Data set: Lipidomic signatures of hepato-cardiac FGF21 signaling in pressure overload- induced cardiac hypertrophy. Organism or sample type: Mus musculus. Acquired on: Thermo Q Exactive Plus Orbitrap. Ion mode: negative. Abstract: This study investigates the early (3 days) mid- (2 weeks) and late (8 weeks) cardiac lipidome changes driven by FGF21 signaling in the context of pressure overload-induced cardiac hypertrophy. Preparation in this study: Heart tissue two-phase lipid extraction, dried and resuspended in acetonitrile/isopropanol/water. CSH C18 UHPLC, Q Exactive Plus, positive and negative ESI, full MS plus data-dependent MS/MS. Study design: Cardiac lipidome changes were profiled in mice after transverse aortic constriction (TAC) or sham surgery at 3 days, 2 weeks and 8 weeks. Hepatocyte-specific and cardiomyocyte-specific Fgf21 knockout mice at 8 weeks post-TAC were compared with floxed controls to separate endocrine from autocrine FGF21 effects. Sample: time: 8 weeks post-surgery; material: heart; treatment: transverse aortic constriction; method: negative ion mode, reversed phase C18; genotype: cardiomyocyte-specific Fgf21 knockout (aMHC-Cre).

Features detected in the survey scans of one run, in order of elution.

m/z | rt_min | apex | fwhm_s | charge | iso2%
192.9884 | 6.68 | 9.0e4 | 9 | - | -
204.9885 | 6.68 | 8.9e4 | 32 | - | -
368.9997 | 6.68 | 8.5e4 | 13 | - | -
766.5399 | 6.68 | 7.5e4 | 7 | - | -
589.0318 | 6.68 | 7.5e4 | 5 | - | -
469.0300 | 6.68 | 7.3e4 | 13 | - | -
543.0467 | 6.68 | 7.1e4 | 15 | - | -
597.0556 | 6.68 | 6.7e4 | 6 | - | -
154.9913 | 6.68 | 6.6e4 | 30 | - | -
284.9973 | 6.68 | 6.2e4 | 5 | - | -
844.5959 | 6.69 | 1.3e5 | 30 | - | -
688.4930 | 6.69 | 1.3e5 | 7 | - | -
200.9971 | 6.69 | 9.1e4 | 44 | - | -
561.0371 | 6.69 | 7.5e4 | 46 | - | -
583.0398 | 6.69 | 7.3e4 | 27 | - | -
206.9416 | 6.70 | 2.1e5 | 30 | - | -
696.4984 | 6.70 | 1.0e5 | 7 | - | -
233.0038 | 6.70 | 9.2e4 | 34 | - | -
381.0199 | 6.70 | 6.4e4 | 30 | - | -
355.0203 | 6.72 | 1.3e5 | 25 | - | -
303.0074 | 6.72 | 6.5e4 | 7 | - | -
601.0308 | 6.72 | 5.9e4 | 16 | - | -
158.8918 | 6.73 | 3.0e5 | 38 | - | -
200.9392 | 6.73 | 1.8e5 | 29 | - | -
708.4982 | 6.73 | 1.4e5 | 8 | - | -
219.0043 | 6.73 | 5.8e4 | 28 | - | -
203.9401 | 6.74 | 2.1e5 | 29 | - | -
948.4706 | 6.74 | 1.9e5 | 11 | 1 | -
746.6060 | 6.74 | 1.0e5 | 6 | - | -
214.9930 | 6.74 | 9.7e4 | 46 | - | -
373.0110 | 6.74 | 8.8e4 | 30 | - | -
229.0089 | 6.74 | 8.4e4 | 30 | - | -
545.0254 | 6.74 | 7.5e4 | 39 | - | -
731.6229 | 6.74 | 7.4e4 | 8 | - | -
823.5694 | 6.74 | 7.1e4 | 4 | - | -
894.5508 | 6.74 | 6.3e4 | 11 | - | -
389.0062 | 6.74 | 6.1e4 | 29 | - | -
623.0539 | 6.74 | 6.0e4 | 14 | - | -
881.5668 | 6.75 | 9.3e4 | 6 | - | -
501.0365 | 6.75 | 7.5e4 | 24 | - | -
333.0182 | 6.75 | 7.0e4 | 18 | - | -
1013.5071 | 6.75 | 6.6e4 | 9 | - | -
161.8881 | 6.75 | 6.4e4 | 7 | - | -
643.0406 | 6.75 | 6.1e4 | 13 | - | -
551.0333 | 6.75 | 5.9e4 | 29 | - | -
942.5542 | 6.76 | 1.1e5 | 13 | - | -
321.0180 | 6.76 | 7.9e4 | 34 | - | -
818.5508 | 6.76 | 6.0e4 | 8 | - | -
822.5666 | 6.78 | 7.2e4 | 6 | - | -
152.9956 | 6.78 | 6.8e4 | 22 | - | -
1026.4273 | 6.79 | 7.8e4 | 9 | - | -
233.9303 | 6.79 | 7.7e4 | 26 | - | -
222.9994 | 6.79 | 6.6e4 | 28 | - | -
253.1193 | 6.79 | 6.2e4 | 21 | - | -
637.0502 | 6.79 | 6.1e4 | 10 | - | -
916.3895 | 6.80 | 1.9e5 | 6 | 1 | 34
913.3904 | 6.80 | 1.4e5 | 5 | - | -
854.4290 | 6.80 | 1.1e5 | 6 | 1 | -
910.3901 | 6.80 | 1.0e5 | 6 | - | -
371.0152 | 6.80 | 7.9e4 | 32 | - | -
230.9880 | 6.80 | 7.4e4 | 17 | - | -
943.5567 | 6.80 | 7.1e4 | 11 | - | -
615.0463 | 6.80 | 6.7e4 | 31 | - | -
445.0319 | 6.80 | 6.7e4 | 13 | - | -
1023.4268 | 6.80 | 6.3e4 | 7 | 1 | -
315.0278 | 6.80 | 6.1e4 | 7 | - | -
206.9878 | 6.80 | 5.8e4 | 27 | - | -
768.5556 | 6.81 | 2.0e5 | 7 | 1 | -
178.8577 | 6.81 | 1.7e5 | 11 | - | -
914.3897 | 6.81 | 1.5e5 | 5 | 1 | -
977.5067 | 6.81 | 1.1e5 | 13 | 1 | -
845.5671 | 6.81 | 9.6e4 | 13 | - | -
401.0058 | 6.81 | 8.1e4 | 23 | - | -
896.5638 | 6.81 | 7.2e4 | 6 | - | -
555.0291 | 6.81 | 6.3e4 | 4 | - | -
395.0353 | 6.81 | 6.0e4 | 12 | - | -
887.4375 | 6.82 | 2.4e5 | 8 | - | -
383.0155 | 6.82 | 8.4e4 | 32 | - | -
976.5072 | 6.82 | 7.7e4 | 10 | - | -
641.0445 | 6.82 | 7.6e4 | 25 | - | -
180.9883 | 6.82 | 7.5e4 | 43 | - | -
806.4961 | 6.82 | 7.0e4 | 4 | - | -
820.5433 | 6.82 | 6.8e4 | 7 | - | -
248.9989 | 6.82 | 6.7e4 | 8 | - | -
593.0437 | 6.82 | 6.5e4 | 27 | - | -
171.0063 | 6.82 | 6.3e4 | 20 | - | -
231.0046 | 6.82 | 6.3e4 | 17 | - | -
886.4389 | 6.84 | 1.2e5 | 7 | - | -
874.5612 | 6.84 | 9.0e4 | 14 | 1 | -
489.0378 | 6.84 | 6.4e4 | 5 | - | -
176.9970 | 6.84 | 6.0e4 | 5 | - | -
697.0497 | 6.84 | 5.9e4 | 10 | - | -
734.5139 | 6.85 | 9.9e4 | 12 | - | -
369.0362 | 6.85 | 8.3e4 | 9 | - | -
262.9950 | 6.85 | 6.9e4 | 31 | - | -
291.0074 | 6.88 | 8.8e4 | 33 | - | -
186.8870 | 6.89 | 2.2e5 | 16 | - | -
387.0273 | 6.89 | 8.7e4 | 29 | - | -
235.1449 | 6.89 | 6.0e4 | 21 | - | -
356.9994 | 6.89 | 6.0e4 | 16 | - | -
890.5926 | 6.90 | 2.4e5 | 9 | 1 | -
161.8882 | 6.90 | 7.3e4 | 12 | - | -
435.0269 | 6.90 | 7.0e4 | 11 | - | -
479.0338 | 6.90 | 6.4e4 | 27 | - | -
839.6194 | 6.92 | 1.5e5 | 29 | - | -
305.0231 | 6.92 | 7.8e4 | 31 | - | -
819.5372 | 6.92 | 7.5e4 | 6 | - | -
332.9984 | 6.92 | 6.0e4 | 16 | - | -
423.0079 | 6.93 | 7.4e4 | 16 | - | -
792.5571 | 6.94 | 1.5e5 | 8 | 1 | -
763.6044 | 6.94 | 1.1e5 | 35 | - | -
742.6324 | 6.94 | 7.3e4 | 32 | - | -
914.4557 | 6.96 | 1.7e5 | 10 | - | -
230.9311 | 6.96 | 6.8e4 | 30 | - | -
251.1401 | 6.96 | 6.7e4 | 26 | - | -
742.5404 | 6.97 | 1.1e5 | 8 | 1 | -
912.4557 | 6.97 | 1.0e5 | 11 | - | -
447.0278 | 6.97 | 7.1e4 | 29 | - | -
273.0168 | 6.97 | 7.0e4 | 32 | - | -
950.5599 | 6.97 | 6.6e4 | 8 | - | -
226.9941 | 6.97 | 6.3e4 | 14 | - | -
695.0539 | 6.98 | 6.7e4 | 9 | - | -
367.0041 | 6.98 | 6.1e4 | 19 | - | -
242.9878 | 6.98 | 5.9e4 | 9 | - | -
832.5124 | 7.00 | 8.0e4 | 10 | 1 | -
915.4590 | 7.00 | 6.4e4 | 7 | - | -
242.9056 | 7.01 | 2.3e5 | 14 | - | -
840.5766 | 7.01 | 2.1e5 | 12 | - | -
199.8502 | 7.01 | 1.5e5 | 13 | - | -
939.4056 | 7.01 | 1.0e5 | 9 | 1 | 59
419.0330 | 7.01 | 9.6e4 | 15 | - | -
840.6222 | 7.01 | 8.1e4 | 18 | - | -
579.0279 | 7.01 | 7.7e4 | 24 | - | -
159.0551 | 7.01 | 6.8e4 | 18 | - | -
243.8992 | 7.01 | 6.7e4 | 7 | - | -
936.4060 | 7.01 | 6.7e4 | 7 | - | -
212.9101 | 7.01 | 6.7e4 | 22 | - | -
265.0105 | 7.01 | 6.5e4 | 26 | - | -
205.8770 | 7.01 | 6.2e4 | 17 | - | -
319.0024 | 7.01 | 6.1e4 | 13 | - | -
913.4541 | 7.02 | 2.7e5 | 11 | - | -
186.1125 | 7.02 | 1.4e5 | 36 | - | -
221.1289 | 7.02 | 1.2e5 | 21 | - | -
942.4052 | 7.02 | 1.1e5 | 10 | - | -
162.9977 | 7.02 | 8.8e4 | 31 | - | -
212.9973 | 7.02 | 8.4e4 | 8 | - | -
405.0173 | 7.02 | 7.5e4 | 36 | - | -
339.0084 | 7.02 | 7.3e4 | 13 | - | -
332.8558 | 7.02 | 6.2e4 | 10 | - | -
172.0967 | 7.05 | 3.9e5 | 66 | - | -
182.9864 | 7.05 | 6.6e4 | 28 | - | -
787.5978 | 7.07 | 2.8e5 | 9 | 1 | -
762.6011 | 7.07 | 2.1e5 | 64 | - | -
176.8581 | 7.07 | 1.0e5 | 9 | - | -
338.8579 | 7.07 | 8.7e4 | 13 | - | -
782.5349 | 7.07 | 6.7e4 | 4 | - | -
611.0343 | 7.07 | 6.5e4 | 27 | - | -
230.9882 | 7.07 | 6.1e4 | 12 | - | -
749.0636 | 7.07 | 5.8e4 | 8 | - | -
731.4879 | 7.08 | 1.6e5 | 8 | - | -
726.6458 | 7.08 | 1.3e5 | 27 | - | -
890.3884 | 7.08 | 1.2e5 | 3 | - | -
889.3897 | 7.08 | 1.1e5 | 5 | - | -
211.8492 | 7.08 | 1.0e5 | 6 | - | -
279.1715 | 7.08 | 9.1e4 | 28 | - | -
413.0260 | 7.08 | 8.2e4 | 24 | - | -
353.0246 | 7.08 | 7.5e4 | 9 | - | -
208.8482 | 7.08 | 7.3e4 | 7 | - | -
609.0386 | 7.08 | 6.3e4 | 38 | - | -
268.9856 | 7.08 | 5.9e4 | 13 | - | -
527.0352 | 7.08 | 5.9e4 | 16 | - | -
178.8576 | 7.10 | 2.8e5 | 15 | - | -
911.5667 | 7.10 | 1.2e5 | 8 | 1 | -
211.8481 | 7.10 | 6.9e4 | 20 | - | -
950.4158 | 7.12 | 6.9e4 | 6 | - | -
174.9549 | 7.14 | 1.2e5 | 25 | - | -
889.4546 | 7.14 | 7.6e4 | 19 | - | -
297.2435 | 7.14 | 6.6e4 | 8 | - | -
894.4446 | 7.15 | 3.3e5 | 12 | - | -
814.5015 | 7.15 | 2.5e5 | 12 | - | -
176.8577 | 7.15 | 2.0e5 | 8 | - | -
892.3895 | 7.15 | 1.6e5 | 8 | - | -
891.3899 | 7.15 | 1.3e5 | 5 | - | -
747.1863 | 7.15 | 9.7e4 | 8 | - | -
509.0436 | 7.15 | 7.3e4 | 5 | - | -
776.5437 | 7.17 | 1.6e5 | 6 | - | -
311.1643 | 7.17 | 8.6e4 | 13 | - | -
309.1745 | 7.17 | 8.1e4 | 38 | - | -
886.3904 | 7.17 | 7.4e4 | 10 | - | -
513.0191 | 7.17 | 6.8e4 | 24 | - | -
745.8457 | 7.19 | 1.1e5 | 6 | - | -
212.8486 | 7.21 | 2.7e5 | 16 | - | -
815.5041 | 7.21 | 1.3e5 | 10 | - | -
293.1796 | 7.21 | 8.7e4 | 19 | - | -
353.2009 | 7.21 | 7.8e4 | 20 | - | -
767.0546 | 7.21 | 6.3e4 | 13 | - | -
896.4447 | 7.22 | 3.5e5 | 12 | 1 | -
791.5644 | 7.22 | 2.5e5 | 19 | - | -
206.8499 | 7.22 | 1.9e5 | 25 | - | -
186.8869 | 7.22 | 1.6e5 | 5 | - | -
568.4946 | 7.22 | 1.0e5 | 6 | - | -
463.0226 | 7.22 | 7.2e4 | 10 | - | -
804.5676 | 7.23 | 8.2e4 | 9 | - | -
177.8588 | 7.25 | 3.7e5 | 24 | - | -
838.5879 | 7.25 | 3.6e5 | 13 | 1 | -
214.8507 | 7.25 | 1.4e5 | 24 | - | -
925.4740 | 7.25 | 1.1e5 | 9 | - | -
519.0269 | 7.25 | 8.4e4 | 38 | - | -
447.0276 | 7.25 | 7.5e4 | 31 | - | -
559.0412 | 7.25 | 6.8e4 | 17 | - | -
600.5215 | 7.25 | 6.7e4 | 5 | - | -
317.0069 | 7.25 | 6.2e4 | 13 | - | -
176.8581 | 7.26 | 1.7e5 | 7 | - | -
211.8492 | 7.26 | 1.2e5 | 16 | - | -
279.1715 | 7.26 | 9.2e4 | 31 | - | -
1489.0458 | 7.26 | 8.8e4 | 7 | - | -
367.0039 | 7.26 | 7.2e4 | 8 | - | -
391.0027 | 7.26 | 6.6e4 | 8 | - | -
573.0200 | 7.26 | 6.5e4 | 15 | - | -
925.4533 | 7.28 | 1.4e5 | 9 | 1 | -
174.9549 | 7.28 | 9.9e4 | 30 | - | -
299.0161 | 7.28 | 6.6e4 | 16 | - | -
583.0400 | 7.28 | 6.1e4 | 29 | - | -
781.5030 | 7.29 | 1.9e5 | 6 | 1 | -
300.9918 | 7.29 | 7.7e4 | 6 | - | -
259.0008 | 7.29 | 7.2e4 | 7 | - | -
479.0338 | 7.29 | 6.3e4 | 9 | - | -
657.0568 | 7.29 | 6.0e4 | 5 | - | -
174.8598 | 7.31 | 3.6e5 | 25 | - | -
212.8486 | 7.31 | 2.8e5 | 6 | - | -
158.8918 | 7.31 | 2.7e5 | 4 | - | -
182.8605 | 7.31 | 2.3e5 | 26 | - | -
210.8478 | 7.31 | 2.1e5 | 20 | - | -
954.4044 | 7.31 | 1.8e5 | 7 | 1 | 43
179.8559 | 7.31 | 1.3e5 | 15 | - | -
180.8548 | 7.31 | 1.3e5 | 24 | - | -
212.9973 | 7.31 | 9.1e4 | 10 | - | -
160.9726 | 7.31 | 8.3e4 | 26 | - | -
188.9971 | 7.31 | 8.1e4 | 28 | - | -
399.0100 | 7.31 | 7.2e4 | 7 | - | -
890.4556 | 7.31 | 6.9e4 | 12 | - | -
511.0399 | 7.31 | 6.0e4 | 27 | - | -
331.0226 | 7.31 | 5.9e4 | 6 | - | -
187.0965 | 7.31 | 5.9e4 | 28 | - | -
178.8577 | 7.32 | 3.5e5 | 15 | - | -
848.5813 | 7.32 | 2.0e5 | 11 | 1 | -
176.8581 | 7.32 | 1.6e5 | 6 | - | -
747.6174 | 7.32 | 8.5e4 | 14 | - | -
474.2863 | 7.32 | 8.1e4 | 51 | - | -
916.4054 | 7.32 | 7.6e4 | 6 | 1 | -
915.4057 | 7.32 | 7.5e4 | 7 | - | -
513.0187 | 7.32 | 7.2e4 | 23 | - | -
445.0319 | 7.32 | 6.2e4 | 12 | - | -
483.0088 | 7.32 | 5.9e4 | 13 | - | -
162.9976 | 7.32 | 5.9e4 | 26 | - | -
725.6422 | 7.33 | 3.1e5 | 26 | - | -
179.8590 | 7.33 | 2.6e5 | 18 | - | -
214.8457 | 7.33 | 1.0e5 | 29 | - | -
161.9123 | 7.33 | 1.0e5 | 30 | - | -
208.8483 | 7.33 | 9.4e4 | 21 | - | -
283.0012 | 7.33 | 8.9e4 | 31 | - | -
517.0311 | 7.33 | 7.1e4 | 8 | - | -
253.1193 | 7.33 | 7.0e4 | 30 | - | -
477.0381 | 7.33 | 6.9e4 | 15 | - | -
495.0288 | 7.33 | 6.6e4 | 22 | - | -
723.0483 | 7.33 | 6.1e4 | 10 | - | -
327.2335 | 7.33 | 6.0e4 | 12 | - | -
888.4499 | 7.35 | 2.6e5 | 8 | 1 | -
870.4604 | 7.35 | 2.0e5 | 8 | 1 | -
840.5171 | 7.35 | 1.9e5 | 11 | - | -
709.6472 | 7.35 | 8.2e4 | 19 | - | -
184.8576 | 7.35 | 7.2e4 | 13 | - | -
577.0319 | 7.35 | 6.2e4 | 31 | - | -
212.8486 | 7.37 | 2.8e5 | 7 | - | -
209.8490 | 7.37 | 2.0e5 | 25 | - | -
923.4633 | 7.37 | 1.3e5 | 8 | - | -
205.8769 | 7.37 | 1.0e5 | 22 | - | -
298.1565 | 7.37 | 8.3e4 | 58 | - | -
279.1636 | 7.37 | 8.2e4 | 56 | - | -
673.0515 | 7.37 | 6.2e4 | 14 | - | -
743.5957 | 7.37 | 6.1e4 | 9 | - | -
920.4606 | 7.38 | 2.7e5 | 9 | - | -
212.8449 | 7.38 | 9.7e4 | 24 | - | -
181.8561 | 7.38 | 8.4e4 | 28 | - | -
277.0107 | 7.38 | 6.9e4 | 5 | - | -
787.5975 | 7.38 | 6.1e4 | 8 | - | -
182.8555 | 7.39 | 1.9e5 | 15 | - | -
304.8660 | 7.39 | 9.0e4 | 22 | - | -
862.5609 | 7.39 | 7.9e4 | 9 | - | -
838.5527 | 7.39 | 6.9e4 | 13 | - | -
541.0312 | 7.39 | 6.2e4 | 12 | - | -
539.0349 | 7.39 | 6.2e4 | 12 | - | -
591.0277 | 7.39 | 5.8e4 | 27 | - | -
297.1465 | 7.40 | 7.8e4 | 24 | - | -
762.5662 | 7.40 | 7.5e4 | 21 | - | -
176.8583 | 7.42 | 1.5e5 | 6 | - | -
207.8777 | 7.42 | 1.5e5 | 21 | - | -
841.5202 | 7.42 | 9.6e4 | 10 | - | -
201.8791 | 7.42 | 9.0e4 | 20 | - | -
206.8783 | 7.42 | 6.5e4 | 20 | - | -
911.4298 | 7.42 | 6.1e4 | 5 | - | -
242.8232 | 7.43 | 2.7e5 | 20 | - | -
334.8555 | 7.43 | 2.4e5 | 15 | - | -
258.9008 | 7.43 | 2.3e5 | 23 | - | -
312.1724 | 7.43 | 1.7e5 | 54 | - | -
311.1637 | 7.43 | 1.4e5 | 38 | - | -
204.8781 | 7.43 | 9.8e4 | 36 | - | -
814.5524 | 7.43 | 9.7e4 | 14 | - | -
734.5141 | 7.43 | 8.4e4 | 11 | - | -
327.1806 | 7.43 | 8.2e4 | 22 | - | -
245.0040 | 7.43 | 8.0e4 | 31 | - | -
301.8663 | 7.43 | 7.2e4 | 11 | - | -
265.0106 | 7.43 | 6.3e4 | 16 | - | -
207.0043 | 7.43 | 5.8e4 | 28 | - | -
240.8249 | 7.45 | 3.9e5 | 22 | - | -
336.8562 | 7.45 | 3.4e5 | 22 | 1 | 45
245.8242 | 7.45 | 2.7e5 | 17 | - | -
330.8575 | 7.45 | 1.9e5 | 15 | - | -
335.8566 | 7.45 | 1.6e5 | 15 | - | -
332.8558 | 7.45 | 1.4e5 | 20 | - | -
353.0244 | 7.45 | 7.8e4 | 29 | - | -
735.5177 | 7.45 | 7.1e4 | 9 | - | -
431.0159 | 7.45 | 7.0e4 | 16 | - | -
218.1292 | 7.45 | 6.7e4 | 25 | - | -
326.1881 | 7.46 | 2.1e5 | 54 | - | -
333.8566 | 7.46 | 2.0e5 | 15 | - | -
235.1448 | 7.46 | 6.4e4 | 27 | - | -
248.8256 | 7.48 | 2.6e5 | 15 | - | -
836.5464 | 7.49 | 3.8e5 | 14 | 1 | -
840.6213 | 7.51 | 8.9e4 | 25 | - | -
387.0268 | 7.51 | 7.9e4 | 26 | - | -
848.4550 | 7.51 | 5.8e4 | 4 | - | -
1207.7698 | 7.52 | 2.3e5 | 8 | 1 | 26
752.5247 | 7.52 | 1.1e5 | 10 | 1 | -
204.9886 | 7.52 | 7.8e4 | 35 | - | -
247.8237 | 7.52 | 7.3e4 | 13 | - | -
192.9884 | 7.52 | 7.1e4 | 28 | - | -
200.8504 | 7.52 | 6.7e4 | 15 | - | -
897.4596 | 7.52 | 6.3e4 | 7 | - | -
240.9112 | 7.52 | 6.1e4 | 10 | - | -
368.9998 | 7.52 | 5.9e4 | 13 | - | -
199.8502 | 7.53 | 3.0e5 | 12 | - | -
201.8581 | 7.53 | 2.9e5 | 21 | - | -
219.1133 | 7.53 | 1.2e5 | 19 | - | -
198.8635 | 7.53 | 1.1e5 | 20 | - | -
156.0653 | 7.53 | 8.7e4 | 10 | - | -
162.8872 | 7.53 | 8.2e4 | 26 | - | -
301.0117 | 7.53 | 7.7e4 | 20 | - | -
262.9950 | 7.53 | 7.5e4 | 20 | - | -
222.9994 | 7.53 | 6.7e4 | 32 | - | -
601.0308 | 7.53 | 6.6e4 | 32 | - | -
293.1788 | 7.53 | 6.1e4 | 22 | - | -
243.9058 | 7.55 | 1.3e5 | 12 | - | -
291.0074 | 7.55 | 9.7e4 | 17 | - | -
198.9034 | 7.55 | 8.1e4 | 9 | - | -
243.9529 | 7.55 | 7.6e4 | 10 | - | -
333.0184 | 7.55 | 6.7e4 | 22 | - | -
217.8776 | 7.55 | 5.8e4 | 5 | - | -
244.8970 | 7.56 | 1.9e5 | 9 | - | -
245.8946 | 7.56 | 1.6e5 | 9 | - | -
826.5619 | 7.56 | 1.4e5 | 17 | - | -
216.8532 | 7.56 | 1.3e5 | 12 | - | -
183.9162 | 7.56 | 8.3e4 | 11 | - | -
875.5657 | 7.56 | 7.1e4 | 8 | - | -
339.0085 | 7.56 | 6.9e4 | 19 | - | -
164.8879 | 7.58 | 1.1e5 | 18 | - | -
212.9101 | 7.58 | 8.6e4 | 13 | - | -
419.0329 | 7.58 | 6.8e4 | 30 | - | -
234.9995 | 7.58 | 6.6e4 | 19 | - | -
246.9998 | 7.59 | 8.9e4 | 30 | - | -
913.4541 | 7.59 | 8.2e4 | 12 | - | -
659.0355 | 7.59 | 6.1e4 | 6 | - | -
766.5402 | 7.60 | 3.2e5 | 6 | 1 | 17
197.0022 | 7.60 | 6.3e4 | 31 | - | -
228.9053 | 7.60 | 6.2e4 | 11 | - | -
341.0042 | 7.62 | 8.4e4 | 20 | - | -
166.0861 | 7.62 | 7.3e4 | 26 | - | -
180.9883 | 7.62 | 7.1e4 | 18 | - | -
742.6327 | 7.62 | 6.3e4 | 24 | - | -
230.9882 | 7.62 | 6.2e4 | 12 | - | -
778.5611 | 7.64 | 3.4e5 | 9 | 1 | 17
221.1289 | 7.64 | 1.3e5 | 30 | - | -
776.5511 | 7.64 | 9.1e4 | 14 | - | -
161.8882 | 7.64 | 8.0e4 | 21 | - | -
259.0010 | 7.64 | 7.4e4 | 20 | - | -
341.8577 | 7.64 | 7.4e4 | 12 | - | -
159.0551 | 7.64 | 6.2e4 | 25 | - | -
323.0137 | 7.65 | 1.0e5 | 17 | - | -
342.8556 | 7.65 | 9.1e4 | 13 | - | -
305.0230 | 7.65 | 7.1e4 | 30 | - | -
479.0338 | 7.65 | 6.4e4 | 20 | - | -
800.5462 | 7.66 | 2.6e5 | 12 | 1 | -
842.5924 | 7.66 | 1.6e5 | 5 | - | -
186.9978 | 7.66 | 1.0e5 | 27 | - | -
373.0111 | 7.66 | 8.7e4 | 19 | - | -
349.0134 | 7.66 | 7.1e4 | 7 | - | -
485.0246 | 7.66 | 6.5e4 | 28 | - | -
319.0023 | 7.66 | 6.4e4 | 30 | - | -
226.9942 | 7.66 | 5.9e4 | 18 | - | -
533.0425 | 7.66 | 5.8e4 | 17 | - | -
